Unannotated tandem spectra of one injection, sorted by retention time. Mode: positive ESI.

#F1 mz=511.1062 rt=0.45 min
1) 331.0442: 100
2) 287.0591: 24
3) 349.0547: 21
4) 305.0702: 14
5) 330.8244: 8
6) 332.0386: 8
7) 225.0580: 8
8) 296.0280: 7
9) 372.0672: 6
10) 335.0311: 5
11) 376.9727: 5
12) 243.0686: 5
13) 293.0929: 4
14) 331.0956: 3
15) 287.7655: 3

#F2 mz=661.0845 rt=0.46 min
1) 315.0777: 100
2) 661.0844: 44
3) 316.0802: 17
4) 603.0941: 9
5) 293.0999: 7
6) 375.0115: 7
7) 434.8947: 6
8) 474.0519: 5
9) 359.0408: 5
10) 528.0496: 5
11) 503.0661: 5
12) 346.0043: 4
13) 369.0046: 4
14) 381.0239: 4
15) 502.0935: 4
16) 651.8753: 4
17) 446.0845: 4
18) 576.2806: 4

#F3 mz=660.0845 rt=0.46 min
1) 315.0795: 100
2) 316.0863: 7
3) 532.9222: 4
4) 603.1154: 4
5) 258.1342: 3
6) 302.0219: 3
7) 616.0850: 3
8) 368.9983: 3
9) 481.9613: 3
10) 423.0114: 3
11) 317.0826: 2
12) 597.0349: 2
13) 294.0963: 2

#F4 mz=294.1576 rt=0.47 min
1) 160.0600: 100
2) 132.0649: 32
3) 161.0629: 6
4) 247.0925: 4
5) 114.0540: 3
6) 276.1438: 2

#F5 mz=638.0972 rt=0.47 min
1) 293.0983: 100
2) 294.0988: 19
3) 160.0603: 14
4) 315.0850: 9
5) 173.9929: 7
6) 177.1645: 6
7) 337.0700: 6
8) 264.7099: 5
9) 161.0538: 5
10) 569.9815: 5
11) 368.0030: 5
12) 331.0468: 4
13) 349.0231: 4
14) 347.0184: 4
15) 568.5222: 4
16) 396.9908: 4
17) 338.0604: 3
18) 254.0797: 3

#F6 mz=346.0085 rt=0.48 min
1) 302.0209: 100
2) 346.0063: 65
3) 182.0779: 28
4) 258.0304: 24
5) 136.0757: 22
6) 224.0925: 20
7) 112.0956: 20
8) 303.0381: 19
9) 243.0093: 18
10) 244.0057: 18
11) 214.0447: 15
12) 169.0388: 15
13) 214.9879: 15
14) 256.0560: 15
15) 267.0364: 15
16) 179.0905: 13
17) 121.9611: 13
18) 182.1202: 13

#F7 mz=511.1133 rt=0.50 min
1) 331.0460: 100
2) 349.0568: 18
3) 332.0486: 17
4) 305.0678: 14
5) 251.0374: 11
6) 354.0901: 9
7) 343.3887: 8
8) 259.0563: 8
9) 183.0535: 8
10) 243.0726: 8
11) 208.0485: 8
12) 261.0763: 7
13) 284.9655: 7
14) 466.9859: 7
15) 302.0209: 7
16) 335.0464: 7
17) 204.0535: 6
18) 331.0020: 6

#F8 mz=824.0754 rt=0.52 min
1) 644.0064: 100
2) 203.0524: 41
3) 315.0798: 29
4) 460.9625: 12
5) 331.0569: 12
6) 645.0013: 9
7) 687.4409: 9
8) 396.9924: 9
9) 647.0980: 7
10) 648.9762: 7
11) 705.0336: 7
12) 748.0114: 7
13) 293.0991: 5
14) 616.2390: 5
15) 359.0471: 5
16) 727.0172: 5
17) 316.1376: 5
18) 644.1039: 5

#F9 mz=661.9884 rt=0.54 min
1) 315.0810: 100
2) 622.0261: 30
3) 466.9693: 15
4) 659.9797: 13
5) 315.0389: 12
6) 621.9799: 12
7) 375.0060: 10
8) 372.0152: 9
9) 372.8848: 9
10) 331.0437: 9
11) 373.0503: 8
12) 654.2805: 8
13) 169.0634: 8
14) 599.9087: 8
15) 368.9943: 7
16) 482.9510: 7
17) 381.0269: 7
18) 522.9616: 7

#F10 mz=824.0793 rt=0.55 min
1) 644.0135: 100
2) 315.0822: 15
3) 203.0557: 15
4) 648.4566: 8
5) 552.8698: 7
6) 546.8729: 7
7) 204.0546: 7
8) 354.0339: 7
9) 280.1177: 6
10) 648.8297: 6
11) 610.8322: 6
12) 460.9061: 6
13) 316.0817: 5
14) 507.0034: 5
15) 333.9214: 5
16) 639.1133: 5
17) 690.1634: 5
18) 644.9680: 4

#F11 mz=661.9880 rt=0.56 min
1) 315.0768: 100
2) 424.7710: 14
3) 368.9987: 11
4) 254.9980: 10
5) 622.0455: 10
6) 399.9882: 10
7) 542.1229: 9
8) 360.0520: 9
9) 516.8198: 9
10) 659.9002: 8
11) 661.9921: 8
12) 561.1040: 8
13) 387.0143: 8
14) 660.0853: 8
15) 560.1244: 7
16) 578.9606: 7
17) 376.0176: 7
18) 486.1247: 7

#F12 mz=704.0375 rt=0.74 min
1) 644.0113: 100
2) 645.0148: 24
3) 203.0467: 11
4) 596.3973: 7
5) 567.9924: 7
6) 668.8220: 7
7) 595.7188: 6
8) 284.8222: 6
9) 350.9515: 6
10) 622.8874: 6
11) 164.9230: 6
12) 452.8927: 5
13) 537.9508: 5
14) 644.3905: 4
15) 366.9902: 4

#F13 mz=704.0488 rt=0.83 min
1) 644.0168: 100
2) 645.0098: 27
3) 478.8237: 9
4) 515.0510: 8
5) 368.7369: 8
6) 581.0500: 7
7) 548.2208: 7
8) 538.8354: 6
9) 637.2219: 6
10) 644.9316: 6
11) 581.9628: 6
12) 628.8128: 6
13) 537.9396: 5
14) 396.8888: 5
15) 555.1575: 5
16) 314.9025: 5
17) 523.0660: 5
18) 670.9304: 5

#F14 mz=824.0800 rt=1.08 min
1) 644.0089: 100
2) 203.0527: 52
3) 645.0145: 25
4) 584.8644: 9
5) 653.7385: 9
6) 709.8142: 8
7) 205.1040: 7
8) 631.8039: 7
9) 639.9965: 7
10) 765.9694: 6
11) 390.6819: 5
12) 119.1448: 5
13) 461.1382: 5
14) 648.1199: 5
15) 675.9296: 5
16) 645.0948: 4

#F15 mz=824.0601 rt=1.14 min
1) 644.0107: 100
2) 645.0156: 25
3) 203.0541: 23
4) 728.9200: 7
5) 574.8513: 7
6) 622.0279: 7
7) 529.8385: 6
8) 580.8723: 5
9) 643.9130: 4
10) 648.4767: 4
11) 762.8163: 4
12) 514.8981: 4
13) 348.9276: 4
14) 645.8376: 4
15) 515.0693: 3
16) 656.4134: 3
17) 724.8252: 3
18) 819.9606: 3

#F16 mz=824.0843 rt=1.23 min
1) 203.0543: 100
2) 644.0104: 99
3) 656.9944: 13
4) 645.0082: 13
5) 700.9192: 12
6) 622.0203: 11
7) 746.7044: 11
8) 440.0366: 9
9) 164.9194: 8
10) 556.7703: 8
11) 600.9440: 8
12) 806.6289: 8
13) 644.9596: 8
14) 748.8472: 8
15) 512.8741: 7
16) 610.8410: 7
17) 690.9086: 7
18) 616.7071: 7

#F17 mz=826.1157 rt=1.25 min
1) 644.0132: 100
2) 622.0308: 65
3) 203.0517: 45
4) 205.0951: 29
5) 645.0067: 22
6) 188.0713: 19
7) 758.7446: 8
8) 783.4973: 8
9) 155.9221: 7
10) 203.0054: 7
11) 206.0978: 7
12) 462.7330: 6
13) 652.8218: 6
14) 723.9623: 6
15) 207.0995: 6
16) 252.9322: 6
17) 380.8061: 6
18) 416.9751: 6

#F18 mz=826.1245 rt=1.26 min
1) 622.0286: 100
2) 644.0083: 52
3) 203.0544: 32
4) 645.0201: 25
5) 623.0292: 21
6) 188.0699: 20
7) 205.1032: 18
8) 189.0715: 17
9) 461.9648: 10
10) 146.0638: 9
11) 185.0466: 9
12) 726.7111: 8
13) 204.0511: 8
14) 630.9359: 8
15) 638.6631: 8
16) 290.9226: 8
17) 539.9899: 8
18) 310.9442: 7

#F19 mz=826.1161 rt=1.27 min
1) 622.0251: 100
2) 644.0127: 89
3) 203.0499: 72
4) 205.0959: 38
5) 645.0196: 24
6) 623.0242: 23
7) 188.0687: 20
8) 741.9313: 12
9) 189.0712: 11
10) 782.0320: 11
11) 242.0278: 10
12) 206.0970: 10
13) 249.0552: 10
14) 447.9117: 10
15) 477.9841: 9
16) 202.0727: 9
17) 350.9668: 9
18) 82.9425: 9

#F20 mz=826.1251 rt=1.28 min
1) 622.0309: 100
2) 644.0161: 50
3) 188.0714: 31
4) 645.0045: 14
5) 205.0964: 11
6) 623.0396: 8
7) 648.8240: 8
8) 249.0652: 7
9) 666.9822: 7
10) 207.1110: 6
11) 550.5128: 6
12) 203.0411: 6
13) 352.9000: 5
14) 626.6411: 5
15) 529.8056: 5
16) 480.9850: 5
17) 653.1340: 5
18) 646.0301: 5

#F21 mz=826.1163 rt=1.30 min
1) 644.0126: 100
2) 622.0309: 99
3) 205.0976: 27
4) 188.0716: 23
5) 203.0514: 21
6) 623.0411: 18
7) 645.0168: 12
8) 416.9910: 9
9) 393.9688: 9
10) 616.7418: 6
11) 621.8245: 5
12) 760.7772: 5
13) 477.9943: 5
14) 633.0747: 5
15) 331.9359: 5
16) 762.8322: 5
17) 159.0911: 4
18) 146.0580: 4

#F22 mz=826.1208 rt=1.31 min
1) 622.0296: 100
2) 644.0137: 69
3) 188.0700: 35
4) 203.0531: 28
5) 205.1014: 18
6) 623.0355: 14
7) 189.0728: 7
8) 645.0154: 7
9) 608.8775: 6
10) 621.9801: 5
11) 206.0994: 5
12) 542.7745: 5
13) 658.8692: 5
14) 612.9771: 5
15) 608.9647: 4
16) 739.5176: 4
17) 149.9469: 4
18) 158.9673: 4

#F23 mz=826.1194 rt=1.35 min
1) 622.0302: 100
2) 644.0071: 41
3) 205.0960: 30
4) 188.0719: 28
5) 203.0533: 13
6) 623.0233: 13
7) 645.0261: 13
8) 539.9973: 7
9) 146.0578: 6
10) 442.8040: 5
11) 189.0791: 4
12) 415.9820: 4
13) 229.9276: 4
14) 646.0295: 3
15) 212.9255: 3
16) 621.0010: 3
17) 621.7978: 3
18) 658.8598: 3

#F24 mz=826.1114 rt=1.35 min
1) 622.0268: 100
2) 644.0110: 40
3) 188.0701: 26
4) 205.0977: 19
5) 203.0543: 14
6) 623.0282: 11
7) 645.0211: 9
8) 540.0031: 7
9) 624.0406: 5
10) 206.0992: 4
11) 175.9781: 4
12) 475.9890: 4
13) 147.0636: 4
14) 455.9875: 4
15) 221.0611: 3
16) 621.9239: 3
17) 498.9091: 3
18) 543.0166: 3

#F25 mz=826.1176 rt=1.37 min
1) 622.0264: 100
2) 644.0132: 57
3) 205.0959: 34
4) 623.0317: 26
5) 203.0524: 24
6) 188.0691: 24
7) 645.0268: 11
8) 207.1075: 10
9) 206.1017: 9
10) 624.0458: 8
11) 481.0289: 6
12) 249.0585: 5
13) 83.0233: 5
14) 724.0575: 5
15) 732.3933: 5
16) 698.3549: 4
17) 192.9464: 4
18) 226.0738: 4

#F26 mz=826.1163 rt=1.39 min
1) 622.0273: 100
2) 644.0114: 52
3) 205.0960: 42
4) 203.0543: 29
5) 188.0675: 23
6) 645.0111: 8
7) 642.4974: 8
8) 144.0754: 7
9) 624.0264: 7
10) 692.7706: 7
11) 623.0161: 6
12) 227.0769: 6
13) 677.0840: 6
14) 204.0661: 6
15) 206.1017: 5
16) 207.1066: 5
17) 625.0387: 5
18) 414.9712: 5

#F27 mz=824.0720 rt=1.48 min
1) 644.0118: 100
2) 203.0504: 41
3) 645.0357: 22
4) 623.0394: 20
5) 643.9648: 19
6) 454.7945: 15
7) 622.0157: 14
8) 731.7974: 14
9) 640.9928: 13
10) 644.9966: 13
11) 646.0524: 13
12) 558.0062: 11
13) 638.9282: 11
14) 688.7722: 10
15) 164.9226: 9
16) 729.4849: 9
17) 258.8538: 8
18) 638.7313: 8

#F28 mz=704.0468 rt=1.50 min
1) 644.0128: 100
2) 645.0061: 15
3) 227.9519: 9
4) 612.3688: 7
5) 136.0083: 7
6) 608.9879: 7
7) 505.8747: 5
8) 602.0202: 4

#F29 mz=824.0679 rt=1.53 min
1) 644.0098: 100
2) 203.0508: 19
3) 530.5073: 10
4) 549.7976: 10
5) 645.0122: 7
6) 476.8987: 7
7) 673.3108: 6
8) 674.9810: 6
9) 792.6683: 6
10) 679.9815: 6
11) 202.1089: 6
12) 638.7523: 6
13) 640.8033: 6
14) 164.9220: 5
15) 270.9730: 5
16) 677.0278: 4
17) 626.7254: 4
18) 674.7835: 4

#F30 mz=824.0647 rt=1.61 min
1) 644.0143: 100
2) 203.0517: 51
3) 645.0067: 17
4) 107.9643: 12
5) 310.9297: 9
6) 191.0148: 9
7) 204.0490: 9
8) 221.9869: 8
9) 703.8973: 8
10) 643.9315: 7
11) 624.7898: 7
12) 646.7446: 6
13) 592.8630: 5
14) 702.7926: 5

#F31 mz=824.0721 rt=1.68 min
1) 644.0164: 100
2) 203.0532: 43
3) 645.0066: 21
4) 556.9105: 9
5) 679.0784: 8
6) 596.9896: 6
7) 221.0614: 6
8) 611.9030: 6
9) 742.9489: 6
10) 508.7796: 5
11) 379.9917: 5
12) 554.9580: 5
13) 600.9177: 5
14) 682.8223: 4
15) 580.8102: 4

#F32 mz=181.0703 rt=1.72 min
1) 181.0704: 100
2) 124.0513: 31
3) 159.9681: 20
4) 142.0626: 11
5) 110.9597: 9
6) 141.9572: 6
7) 99.9459: 6
8) 125.0536: 6

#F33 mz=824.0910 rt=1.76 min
1) 644.0147: 100
2) 203.0524: 65
3) 645.0093: 40
4) 643.9395: 11
5) 570.9417: 10
6) 485.1294: 9
7) 668.7376: 8
8) 608.9371: 7
9) 446.8022: 7
10) 711.9741: 7
11) 438.9924: 6
12) 605.8646: 6
13) 643.8234: 6
14) 643.8624: 6
15) 205.0555: 6
16) 265.1341: 6
17) 508.9610: 5
18) 404.9904: 5

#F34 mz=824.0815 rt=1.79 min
1) 644.0074: 100
2) 203.0493: 47
3) 204.0531: 16
4) 203.1125: 12
5) 652.7733: 10
6) 237.0293: 9
7) 282.8961: 8
8) 645.0040: 8
9) 222.0616: 7
10) 645.9691: 7
11) 429.8068: 7
12) 733.9365: 6
13) 616.8201: 6
14) 643.9303: 5
15) 463.8888: 5
16) 757.0325: 5
17) 658.7915: 5
18) 665.8063: 5

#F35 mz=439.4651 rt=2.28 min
1) 120.0801: 100
2) 272.1712: 59
3) 359.2046: 40
4) 207.1089: 19
5) 434.9627: 18
6) 432.4313: 17
7) 390.8267: 16
8) 273.1729: 16
9) 224.9771: 15
10) 430.6971: 15
11) 180.1011: 14
12) 231.0974: 14
13) 406.7015: 14
14) 421.9080: 13
15) 175.1195: 13
16) 411.0488: 13
17) 387.8496: 12
18) 363.2085: 12

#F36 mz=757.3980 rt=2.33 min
1) 757.3978: 100
2) 755.3877: 16
3) 737.3593: 15
4) 709.8870: 12
5) 450.2037: 11
6) 372.1918: 10
7) 636.7462: 10
8) 691.3452: 10
9) 658.9199: 8
10) 673.1361: 8
11) 463.1663: 8
12) 656.3440: 8
13) 739.3776: 8
14) 564.8330: 8
15) 601.2316: 8
16) 668.8798: 8
17) 344.1043: 7
18) 316.1779: 7

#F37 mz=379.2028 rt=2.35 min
1) 116.0692: 100
2) 377.1432: 54
3) 203.1018: 26
4) 205.1210: 16
5) 321.6748: 15
6) 379.2012: 15
7) 328.6800: 14
8) 370.1904: 14
9) 237.1381: 12
10) 127.0873: 12
11) 370.7030: 11
12) 115.9555: 10
13) 351.1974: 10
14) 328.9398: 10
15) 359.7014: 9
16) 308.1062: 9
17) 329.1781: 9
18) 167.1157: 8

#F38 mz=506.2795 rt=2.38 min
1) 506.2818: 100
2) 288.2008: 66
3) 472.2715: 49
4) 459.2430: 48
5) 130.0636: 43
6) 159.0892: 36
7) 406.9027: 31
8) 455.5114: 31
9) 488.3123: 29
10) 416.2447: 29
11) 351.6898: 28
12) 488.9402: 26
13) 501.5206: 26
14) 480.3211: 25
15) 129.1023: 23
16) 142.0668: 23
17) 488.5748: 23
18) 290.9516: 22

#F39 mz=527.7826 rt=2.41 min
1) 509.2582: 100
2) 470.2538: 65
3) 488.2542: 64
4) 106.0473: 63
5) 251.0703: 60
6) 86.0962: 51
7) 435.2223: 49
8) 458.2594: 48
9) 469.9645: 46
10) 461.7411: 45
11) 252.0910: 44
12) 143.1233: 43
13) 164.9221: 43
14) 308.1449: 43
15) 402.2165: 43
16) 299.1430: 40
17) 313.9852: 40
18) 324.0809: 40

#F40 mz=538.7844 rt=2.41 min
1) 538.7882: 100
2) 288.1538: 19
3) 466.2267: 14
4) 217.1327: 13
5) 536.6234: 13
6) 387.1729: 12
7) 412.2077: 12
8) 421.9568: 12
9) 430.7603: 12
10) 532.0782: 12
11) 159.0906: 10
12) 195.1116: 10
13) 530.2905: 10
14) 371.1642: 10
15) 472.0254: 10
16) 130.0647: 10
17) 394.1093: 10
18) 157.1078: 9

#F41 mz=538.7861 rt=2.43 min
1) 538.7833: 100
2) 526.2719: 16
3) 490.0125: 13
4) 197.1275: 12
5) 537.0127: 12
6) 169.0603: 12
7) 386.9799: 11
8) 461.2503: 11
9) 120.0816: 10
10) 223.0186: 10
11) 477.9248: 10
12) 197.0605: 10
13) 465.0130: 9
14) 196.0229: 9
15) 481.3121: 8
16) 183.0864: 8
17) 326.0469: 8
18) 408.8862: 8

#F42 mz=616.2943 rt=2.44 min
1) 610.9562: 100
2) 610.2897: 99
3) 616.2898: 92
4) 540.0114: 73
5) 187.0719: 53
6) 610.5929: 44
7) 608.8284: 42
8) 554.6260: 35
9) 256.1007: 34
10) 571.0837: 32
11) 88.0376: 31
12) 244.0939: 31
13) 393.9602: 31
14) 416.9576: 31
15) 478.8257: 30
16) 274.1012: 29
17) 605.6138: 28
18) 313.1211: 26

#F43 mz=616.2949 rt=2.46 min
1) 540.0091: 100
2) 608.3327: 67
3) 475.9935: 60
4) 535.2988: 60
5) 478.2551: 55
6) 616.2983: 55
7) 378.2129: 53
8) 554.6046: 46
9) 232.9262: 45
10) 393.9693: 43
11) 478.7523: 43
12) 389.1308: 38
13) 593.9233: 38
14) 159.0750: 36
15) 293.0049: 36
16) 312.1718: 35
17) 597.0213: 34
18) 592.9294: 33

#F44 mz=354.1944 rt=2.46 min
1) 120.0807: 100
2) 210.1225: 36
3) 175.1201: 36
4) 321.6715: 35
5) 348.1941: 23
6) 195.1101: 23
7) 254.1631: 20
8) 157.1085: 16
9) 162.1140: 16
10) 322.1903: 14
11) 112.0868: 13
12) 264.1571: 13
13) 293.0065: 12
14) 323.1906: 11
15) 278.1503: 11
16) 209.1397: 10
17) 217.1309: 9
18) 294.0182: 9

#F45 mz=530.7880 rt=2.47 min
1) 530.7894: 100
2) 404.2045: 17
3) 521.7831: 9
4) 522.2737: 8
5) 175.1316: 7
6) 439.2188: 7
7) 464.6707: 6
8) 527.3123: 6
9) 185.1433: 6
10) 487.7426: 6
11) 501.7592: 6
12) 316.1827: 5
13) 513.2675: 5
14) 227.1041: 5
15) 453.0139: 5
16) 151.1227: 5
17) 437.2668: 5
18) 98.0614: 5

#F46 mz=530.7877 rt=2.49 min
1) 530.7885: 100
2) 115.0864: 12
3) 398.1582: 9
4) 526.7665: 9
5) 504.9951: 8
6) 266.1394: 8
7) 157.1091: 7
8) 252.0968: 7
9) 287.1750: 7
10) 522.7516: 7
11) 316.9655: 7
12) 112.0871: 7
13) 362.1158: 7
14) 195.1152: 6
15) 401.0958: 6
16) 402.9975: 6
17) 471.5398: 6
18) 245.1345: 6

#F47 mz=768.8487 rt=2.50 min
1) 768.8511: 100
2) 445.2583: 22
3) 758.4164: 21
4) 645.3339: 20
5) 574.2881: 13
6) 274.1015: 10
7) 675.8042: 9
8) 759.4195: 9
9) 396.1517: 8
10) 676.8116: 8
11) 136.0768: 7
12) 759.8464: 7
13) 446.2594: 7
14) 263.0997: 7
15) 331.1239: 6
16) 646.3478: 6
17) 175.1188: 6
18) 331.2091: 5

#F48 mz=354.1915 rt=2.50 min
1) 120.0791: 100
2) 254.1625: 38
3) 210.1216: 33
4) 175.1176: 19
5) 307.6739: 17
6) 157.1110: 17
7) 121.0817: 17
8) 321.6648: 13
9) 332.9980: 12
10) 262.9871: 11
11) 216.9931: 11
12) 245.1257: 11
13) 190.0992: 10
14) 189.1051: 10
15) 314.0909: 9
16) 326.8802: 9
17) 231.1719: 8
18) 217.1366: 8

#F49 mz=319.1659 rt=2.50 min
1) 319.1688: 100
2) 130.0620: 20
3) 303.2410: 12
4) 260.0937: 10
5) 317.1636: 10
6) 163.0544: 9
7) 161.9513: 9
8) 192.9946: 7
9) 259.0975: 7
10) 176.0691: 7
11) 200.9308: 5

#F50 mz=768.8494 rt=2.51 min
1) 768.8487: 100
2) 645.3316: 20
3) 187.0687: 13
4) 445.2518: 12
5) 574.2937: 11
6) 274.1038: 10
7) 758.4124: 9
8) 460.1708: 8
9) 759.8478: 6
10) 675.8252: 5
11) 759.4112: 4
12) 175.1200: 4
13) 646.3365: 4
14) 182.0824: 3
15) 359.1195: 3
16) 389.1342: 3
17) 446.2593: 3
18) 145.0591: 3

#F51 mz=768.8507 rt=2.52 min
1) 768.8494: 100
2) 445.2515: 14
3) 645.3383: 11
4) 758.4145: 9
5) 239.1016: 8
6) 182.0804: 8
7) 574.2903: 7
8) 460.1667: 6
9) 646.3326: 6
10) 575.2978: 5
11) 313.1147: 4
12) 259.0998: 4
13) 136.0732: 4
14) 214.1152: 4
15) 761.3504: 4
16) 761.2677: 4
17) 760.8622: 4
18) 187.0657: 3

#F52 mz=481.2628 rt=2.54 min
1) 481.2631: 100
2) 476.2307: 11
3) 86.0945: 10
4) 189.9355: 9
5) 159.0883: 8
6) 347.6917: 8
7) 404.9840: 6
8) 452.2127: 6
9) 268.8839: 5
10) 165.0509: 5
11) 386.8409: 5
12) 478.6801: 5
13) 328.9023: 5
14) 399.9667: 4

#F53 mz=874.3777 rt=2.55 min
1) 874.3755: 100
2) 186.0749: 11
3) 740.3077: 10
4) 674.3408: 7
5) 204.0878: 7
6) 860.3647: 7
7) 675.3275: 7
8) 527.2761: 6
9) 588.1906: 6
10) 722.2763: 6
11) 548.2106: 5
12) 865.3548: 5
13) 269.1294: 5
14) 240.1307: 5
15) 277.9753: 5
16) 767.1489: 5
17) 625.7823: 5
18) 603.1985: 5

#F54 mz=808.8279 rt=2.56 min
1) 808.8287: 100
2) 759.8421: 32
3) 645.3212: 28
4) 758.4122: 22
5) 445.2530: 19
6) 414.1526: 17
7) 574.2955: 17
8) 442.1591: 15
9) 646.3572: 15
10) 667.8112: 14
11) 443.2341: 12
12) 556.0700: 12
13) 232.9867: 12
14) 750.8384: 11
15) 580.1797: 11
16) 740.3563: 11
17) 657.8181: 11
18) 766.2187: 10

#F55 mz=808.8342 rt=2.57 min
1) 808.8352: 100
2) 445.2556: 51
3) 760.3511: 25
4) 758.4101: 21
5) 446.2444: 18
6) 232.9904: 17
7) 751.3434: 16
8) 574.2921: 16
9) 295.1040: 15
10) 743.4157: 14
11) 429.1510: 14
12) 645.2999: 13
13) 773.9719: 13
14) 759.8438: 12
15) 742.1521: 11
16) 693.2310: 10
17) 744.3493: 10
18) 760.8403: 10

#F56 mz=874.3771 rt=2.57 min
1) 874.3753: 100
2) 527.2770: 12
3) 808.7625: 12
4) 156.0795: 8
5) 777.9793: 7
6) 633.1091: 7
7) 829.2460: 7
8) 869.3237: 6
9) 324.1566: 6
10) 712.9133: 6
11) 380.1458: 6
12) 844.4264: 6
13) 865.3532: 6
14) 366.1933: 6
15) 316.0951: 6
16) 607.8986: 6
17) 855.4594: 6
18) 197.0436: 5

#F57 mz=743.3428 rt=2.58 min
1) 743.3397: 100
2) 741.2343: 19
3) 741.0490: 18
4) 497.1882: 17
5) 382.1785: 13
6) 726.3496: 13
7) 268.1327: 13
8) 738.6578: 13
9) 680.8395: 12
10) 740.5905: 12
11) 741.3900: 12
12) 727.7527: 11
13) 577.8655: 11
14) 680.3334: 11
15) 740.3170: 10
16) 695.3738: 10
17) 518.9633: 10
18) 729.2771: 10

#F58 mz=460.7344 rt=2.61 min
1) 263.1384: 100
2) 264.1430: 27
3) 369.1908: 16
4) 452.2350: 15
5) 460.7399: 14
6) 350.1731: 13
7) 355.6909: 13
8) 369.6903: 9
9) 185.0885: 9
10) 378.1967: 9
11) 321.1743: 9
12) 451.7401: 8
13) 415.1964: 7
14) 224.9261: 7
15) 315.6632: 7
16) 396.2365: 7
17) 264.9751: 6
18) 329.6658: 6

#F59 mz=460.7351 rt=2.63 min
1) 263.1386: 100
2) 264.1429: 25
3) 460.7387: 20
4) 329.6726: 8
5) 378.1945: 8
6) 350.1676: 7
7) 254.1617: 6
8) 379.2118: 5
9) 378.6971: 5
10) 120.0790: 4
11) 217.1381: 4
12) 451.7332: 4
13) 355.1991: 4
14) 452.2252: 4
15) 364.1956: 4
16) 321.1658: 4
17) 369.6873: 3
18) 377.1897: 3

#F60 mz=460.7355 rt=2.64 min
1) 263.1400: 100
2) 264.1429: 29
3) 350.1676: 20
4) 320.6620: 16
5) 378.1923: 12
6) 460.7376: 12
7) 341.0015: 10
8) 378.6976: 10
9) 451.7252: 9
10) 157.0932: 7
11) 343.1673: 6
12) 364.6591: 6
13) 442.7218: 6
14) 329.6666: 6
15) 379.1982: 5
16) 377.1773: 5
17) 415.1938: 5
18) 328.9883: 5

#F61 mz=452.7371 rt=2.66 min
1) 263.1398: 100
2) 452.7357: 16
3) 254.1615: 13
4) 264.1441: 12
5) 361.1949: 12
6) 120.0833: 11
7) 347.1949: 11
8) 408.2505: 7
9) 370.1994: 7
10) 195.1125: 6
11) 226.1689: 5
12) 347.9355: 5
13) 444.2470: 4
14) 307.6822: 4
15) 329.0278: 4
16) 121.0818: 4
17) 301.9982: 4
18) 321.6730: 4

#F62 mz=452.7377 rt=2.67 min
1) 263.1385: 100
2) 370.1978: 17
3) 452.7345: 17
4) 264.1411: 15
5) 350.1747: 10
6) 408.2341: 7
7) 443.7349: 5
8) 361.1942: 5
9) 356.1939: 4
10) 321.6741: 4
11) 347.1944: 3
12) 322.1740: 3
13) 370.6970: 3
14) 371.2088: 3
15) 265.1438: 3
16) 351.1700: 3
17) 361.6973: 3
18) 157.0942: 2

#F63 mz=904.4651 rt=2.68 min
1) 904.4672: 100
2) 375.1700: 18
3) 887.4313: 8
4) 896.1624: 6
5) 572.7728: 6
6) 226.1194: 6
7) 864.6243: 5
8) 738.5698: 5
9) 858.9304: 5
10) 888.4423: 5
11) 615.2559: 5
12) 899.0137: 4
13) 901.4583: 4
14) 628.3227: 4
15) 634.3299: 4
16) 566.1057: 4
17) 363.2211: 4
18) 863.7687: 4

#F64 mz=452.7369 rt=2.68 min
1) 263.1384: 100
2) 452.7355: 21
3) 264.1415: 19
4) 370.1967: 18
5) 361.1995: 11
6) 350.1735: 9
7) 120.0814: 9
8) 321.6717: 7
9) 408.2359: 7
10) 443.7324: 6
11) 444.2304: 6
12) 254.1602: 5
13) 370.6973: 4
14) 312.6648: 4
15) 185.0900: 4
16) 209.1374: 3
17) 265.1415: 3
18) 322.1721: 3

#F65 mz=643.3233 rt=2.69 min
1) 173.1290: 100
2) 201.1243: 50
3) 201.0871: 25
4) 580.2769: 21
5) 643.3212: 19
6) 576.9526: 16
7) 481.5742: 15
8) 159.1110: 14
9) 638.6068: 14
10) 85.0411: 13
11) 576.6184: 13
12) 184.0604: 13
13) 373.2043: 13
14) 496.2457: 12
15) 337.1993: 11
16) 451.2223: 11
17) 252.1056: 11
18) 475.6776: 11

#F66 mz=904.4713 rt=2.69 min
1) 904.4624: 100
2) 828.0292: 10
3) 804.9302: 9
4) 553.1858: 9
5) 868.1976: 8
6) 867.8013: 8
7) 675.6810: 8
8) 741.3221: 8
9) 387.2676: 7
10) 821.5395: 7
11) 837.9543: 7
12) 795.3996: 7
13) 822.0854: 7
14) 333.1691: 7
15) 548.2476: 7
16) 886.1628: 6
17) 598.3146: 6
18) 861.8208: 6

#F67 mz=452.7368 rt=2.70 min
1) 263.1389: 100
2) 452.7355: 19
3) 264.1402: 13
4) 321.6725: 12
5) 350.1679: 12
6) 370.1965: 11
7) 312.6647: 9
8) 370.6984: 7
9) 254.1597: 7
10) 361.1938: 6
11) 444.2365: 6
12) 185.0912: 4
13) 361.6923: 4
14) 408.2423: 4
15) 371.2025: 4
16) 443.7350: 4
17) 356.1967: 3
18) 266.1470: 3

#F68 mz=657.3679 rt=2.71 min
1) 657.3692: 100
2) 596.2791: 14
3) 570.5082: 14
4) 480.2071: 12
5) 607.1387: 11
6) 270.1771: 11
7) 528.2490: 11
8) 654.2052: 11
9) 319.0121: 11
10) 428.9545: 11
11) 421.1775: 11
12) 527.8194: 11
13) 547.6819: 11
14) 462.9424: 10
15) 655.1666: 10
16) 234.0901: 10
17) 350.8978: 10
18) 488.2338: 10

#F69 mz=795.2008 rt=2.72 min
1) 789.3787: 100
2) 655.2763: 80
3) 790.9130: 59
4) 764.7149: 55
5) 792.1777: 55
6) 793.3414: 51
7) 785.3790: 50
8) 768.9216: 47
9) 264.1158: 46
10) 263.1339: 45
11) 792.1093: 45
12) 129.1007: 44
13) 577.2719: 44
14) 673.8717: 44
15) 494.7570: 42
16) 474.8973: 41
17) 788.7531: 41
18) 792.3456: 41

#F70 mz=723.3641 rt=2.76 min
1) 723.3636: 100
2) 591.6208: 61
3) 591.9493: 50
4) 367.2314: 46
5) 86.0947: 41
6) 143.1177: 37
7) 592.2875: 30
8) 395.2318: 28
9) 540.5992: 24
10) 720.3795: 20
11) 508.2432: 19
12) 362.9294: 16
13) 155.0797: 15
14) 719.5749: 15
15) 540.9244: 15
16) 704.5069: 14
17) 606.8021: 14
18) 419.2328: 14

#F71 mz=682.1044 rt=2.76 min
1) 682.1071: 100
2) 263.1370: 45
3) 539.9290: 21
4) 155.0829: 19
5) 264.1437: 17
6) 413.2345: 17
7) 540.5924: 14
8) 555.3204: 14
9) 677.6008: 14
10) 553.9304: 13
11) 110.0684: 13
12) 591.6232: 13
13) 577.2769: 12
14) 254.1489: 12
15) 655.2689: 11
16) 488.2246: 11
17) 322.1470: 11
18) 332.2013: 10

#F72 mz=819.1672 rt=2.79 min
1) 819.1592: 100
2) 644.0208: 21
3) 680.7903: 17
4) 263.1380: 15
5) 772.1560: 15
6) 761.9215: 15
7) 730.9016: 14
8) 623.8430: 13
9) 642.0985: 13
10) 807.7822: 13
11) 456.8618: 13
12) 667.3297: 13
13) 766.3956: 13
14) 802.9792: 13
15) 311.1357: 13
16) 373.1974: 13
17) 732.1012: 13
18) 679.2186: 12

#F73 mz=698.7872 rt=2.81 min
1) 177.0876: 100
2) 120.0808: 41
3) 654.2598: 37
4) 324.1602: 34
5) 644.0129: 28
6) 178.0918: 25
7) 497.2024: 24
8) 610.7420: 20
9) 268.1264: 18
10) 529.2435: 17
11) 337.1509: 15
12) 698.7794: 14
13) 676.8057: 13
14) 657.2928: 13
15) 368.0680: 12
16) 309.0845: 12
17) 373.1337: 11
18) 413.1231: 11

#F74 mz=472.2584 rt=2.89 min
1) 472.2609: 100
2) 470.2744: 18
3) 233.1339: 15
4) 253.0955: 12
5) 90.9753: 10
6) 403.0099: 10
7) 196.9152: 9
8) 313.0876: 9
9) 315.1369: 8
10) 209.0682: 8
11) 365.9480: 8
12) 451.0290: 8
13) 469.2746: 8
14) 409.8942: 7
15) 408.9688: 6

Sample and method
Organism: Homo sapiens
Acquired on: maXis
Data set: DrugMetabolism
Accession: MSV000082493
